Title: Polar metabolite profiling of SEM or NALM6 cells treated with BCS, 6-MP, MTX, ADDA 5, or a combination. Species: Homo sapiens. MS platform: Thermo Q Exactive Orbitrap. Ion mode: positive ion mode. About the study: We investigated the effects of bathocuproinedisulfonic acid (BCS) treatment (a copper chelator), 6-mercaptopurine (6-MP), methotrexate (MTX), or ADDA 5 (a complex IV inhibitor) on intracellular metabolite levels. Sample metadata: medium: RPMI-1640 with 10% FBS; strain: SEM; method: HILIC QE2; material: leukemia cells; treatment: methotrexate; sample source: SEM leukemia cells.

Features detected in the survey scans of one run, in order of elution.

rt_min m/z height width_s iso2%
6.96 300.069 9.6e5 13 -
6.96 182.045 9.5e5 13 -
6.96 171.113 9.2e5 28 -
6.96 260.076 8.9e5 13 -
6.96 220.082 8.0e5 30 -
6.96 230.114 7.4e5 19 -
6.96 200.056 5.4e5 10 -
6.96 173.056 5.2e5 19 -
6.96 445.978 4.0e5 10 -
6.96 242.066 3.6e5 13 -
6.96 200.103 3.3e5 34 -
6.96 157.097 3.3e5 37 -
6.96 248.151 3.1e5 12 -
6.96 246.108 2.8e5 10 -
6.96 244.191 2.8e5 9 -
6.96 134.081 2.5e5 22 -
6.96 132.066 2.5e5 27 -
6.96 170.045 2.5e5 16 -
6.96 276.108 2.4e5 13 -
6.96 249.135 2.4e5 16 -
6.96 166.071 2.3e5 7 -
6.96 246.097 1.9e5 24 -
6.96 461.359 1.9e5 9 -
6.96 419.964 1.8e5 10 -
6.96 191.066 1.8e5 18 -
6.96 208.108 1.8e5 21 -
6.96 460.203 1.7e5 18 -
6.96 165.087 1.6e5 15 -
7.01 158.154 1.5e6 19 -
7.01 292.114 2.8e5 15 -
7.01 440.943 1.9e5 30 -
7.01 306.145 1.9e5 18 -
7.01 307.113 1.9e5 19 -
7.01 721.506 1.7e5 19 -
7.01 177.087 1.7e5 21 -
7.03 128.118 1.7e6 6 -
7.03 119.082 9.6e5 6 -
7.03 98.074 2.2e5 10 -
7.08 120.061 3.8e5 10 -
7.08 260.124 1.9e5 34 -
7.13 339.130 1.4e6 16 -
7.13 383.101 1.1e6 6 -
7.13 165.051 8.0e5 18 -
7.13 203.066 7.6e5 9 -
7.13 295.053 4.6e5 6 -
7.13 234.097 4.5e5 19 -
7.13 396.161 4.2e5 9 -
7.13 393.150 2.8e5 6 -
7.13 181.029 2.6e5 18 -
7.13 327.082 2.6e5 12 -
7.13 314.134 2.5e5 27 -
7.13 323.087 2.2e5 13 -
7.13 410.101 2.1e5 25 -
7.13 159.157 1.6e5 15 -
7.13 278.113 1.5e5 12 -
7.16 77.091 1.6e6 15 -
7.16 103.039 1.5e6 12 -
7.16 100.112 1.2e6 22 -
7.16 72.081 5.9e5 15 -
7.16 85.028 5.1e5 25 -
7.16 214.119 1.8e5 37 -
7.18 74.060 6.9e5 9 -
7.21 87.092 1.3e6 7 -
7.21 81.045 1.3e6 6 -
7.21 128.118 1.3e6 6 -
7.21 99.075 1.3e6 4 -
7.21 99.079 1.3e6 7 -
7.21 149.082 1.2e6 7 -
7.21 99.055 9.6e5 6 -
7.21 87.055 7.3e5 4 -
7.21 153.077 7.2e5 6 -
7.21 112.051 4.0e5 9 -
7.21 115.087 3.3e5 7 -
7.21 146.081 3.2e5 16 -
7.21 504.071 2.2e5 12 -
7.23 447.136 1.5e5 10 -
7.26 125.082 8.3e5 6 -
7.28 116.066 1.3e6 4 -
7.28 116.075 1.2e6 12 -
7.28 77.091 1.2e6 7 -
7.28 116.074 1.1e6 7 -
7.28 72.081 5.5e5 7 -
7.28 272.124 3.5e5 9 -
7.28 177.114 3.0e5 10 -
7.28 217.119 2.7e5 12 -
7.28 188.093 1.7e5 16 -
7.28 180.113 1.6e5 27 -
7.31 289.103 1.7e6 7 -
7.31 195.077 1.6e6 16 -
7.31 109.040 1.5e6 7 -
7.31 149.071 1.5e6 7 -
7.31 347.108 1.5e6 10 -
7.31 340.114 1.5e6 7 -
7.31 201.087 1.4e6 16 -
7.31 454.055 1.4e6 6 -
7.31 259.092 1.3e6 9 -
7.31 415.098 1.3e6 6 -
7.31 271.092 1.2e6 15 -
7.31 294.082 1.2e6 7 -
7.31 359.108 1.2e6 7 -
7.31 452.076 1.1e6 10 -
7.31 239.066 1.1e6 7 -
7.31 199.072 1.0e6 7 -
7.31 344.108 9.8e5 7 -
7.31 361.124 9.8e5 15 -
7.31 243.097 9.7e5 10 -
7.31 282.083 9.6e5 7 -
7.31 286.103 9.5e5 15 -
7.31 386.119 9.3e5 10 -
7.31 258.061 8.9e5 6 -
7.31 186.040 8.3e5 7 -
7.31 121.040 7.9e5 6 -
7.31 183.077 7.8e5 9 -
7.31 343.113 7.4e5 6 -
7.31 357.093 7.1e5 12 -
7.31 371.054 6.6e5 6 -
7.31 171.077 6.5e5 10 -
7.31 260.076 6.2e5 7 -
7.31 171.040 6.0e5 10 -
7.31 278.087 6.0e5 7 -
7.31 242.113 5.9e5 16 -
7.31 331.113 5.7e5 7 -
7.31 241.082 5.6e5 12 -
7.31 329.061 5.5e5 6 -
7.31 272.088 5.5e5 16 -
7.31 431.093 5.4e5 6 -
7.31 305.098 5.4e5 7 -
7.31 137.035 5.3e5 7 -
7.31 128.034 5.3e5 9 -
7.31 328.077 5.2e5 7 -
7.31 201.051 5.1e5 7 -
7.31 227.066 5.0e5 28 -
7.31 404.130 5.0e5 7 -
7.31 169.061 4.9e5 9 -
7.31 153.066 4.8e5 10 -
7.31 376.134 4.7e5 7 -
7.31 238.082 4.7e5 15 -
7.31 356.108 4.7e5 6 -
7.31 415.080 4.6e5 6 -
7.31 285.072 4.5e5 7 -
7.31 230.066 4.5e5 7 -
7.31 160.133 4.3e5 18 -
7.31 375.103 4.2e5 9 -
7.31 121.076 4.2e5 13 -
7.31 313.066 4.0e5 6 -
7.31 298.053 3.7e5 12 -
7.31 126.055 3.7e5 7 -
7.31 368.108 3.7e5 6 -
7.31 403.098 3.7e5 7 -
7.31 308.097 3.6e5 18 -
7.31 316.114 3.5e5 10 -
7.31 322.103 3.4e5 7 -
7.31 181.061 3.4e5 7 -
7.31 172.024 3.4e5 9 -
7.31 151.050 3.3e5 12 -
7.31 228.098 3.2e5 21 -
7.31 325.103 3.2e5 9 -
7.31 228.050 3.1e5 7 -
7.31 255.061 3.1e5 7 -
7.31 325.064 3.0e5 6 -
7.31 268.093 3.0e5 7 -
7.31 315.082 3.0e5 10 -
7.31 140.034 2.9e5 9 -
7.31 314.098 2.8e5 10 -
7.31 253.082 2.8e5 6 -
7.31 371.109 2.7e5 10 -
7.31 269.113 2.6e5 9 -
7.31 301.103 2.5e5 10 -
7.31 258.108 2.4e5 10 -
7.31 346.124 2.4e5 10 -
7.31 258.097 2.3e5 9 -
7.31 197.092 2.3e5 19 -
7.31 125.035 2.2e5 7 -
7.31 240.050 2.1e5 10 -
7.31 135.055 2.1e5 15 -
7.31 389.119 2.0e5 18 -
7.31 300.119 1.9e5 12 -
7.31 360.140 1.9e5 9 -
7.31 274.140 1.8e5 16 -
7.31 167.045 1.8e5 16 -
7.33 538.005 1.8e6 7 -
7.33 261.108 1.5e6 7 -
7.33 173.056 1.5e6 7 -
7.33 230.186 1.5e6 12 -
7.33 377.119 1.4e6 9 -
7.33 184.061 1.4e6 7 -
7.33 155.045 1.3e6 7 -
7.33 277.103 1.2e6 7 -
7.33 221.113 1.2e6 7 -
7.33 103.039 1.2e6 7 -
7.33 121.081 1.2e6 9 -
7.33 214.071 1.2e6 7 -
7.33 100.112 1.1e6 7 -
7.33 187.071 1.1e6 7 -
7.33 225.087 9.2e5 7 -
7.33 248.076 8.8e5 7 -
7.33 174.040 8.5e5 7 -
7.33 391.134 8.1e5 7 -
7.33 385.087 7.6e5 7 -
7.33 341.098 7.6e5 6 -
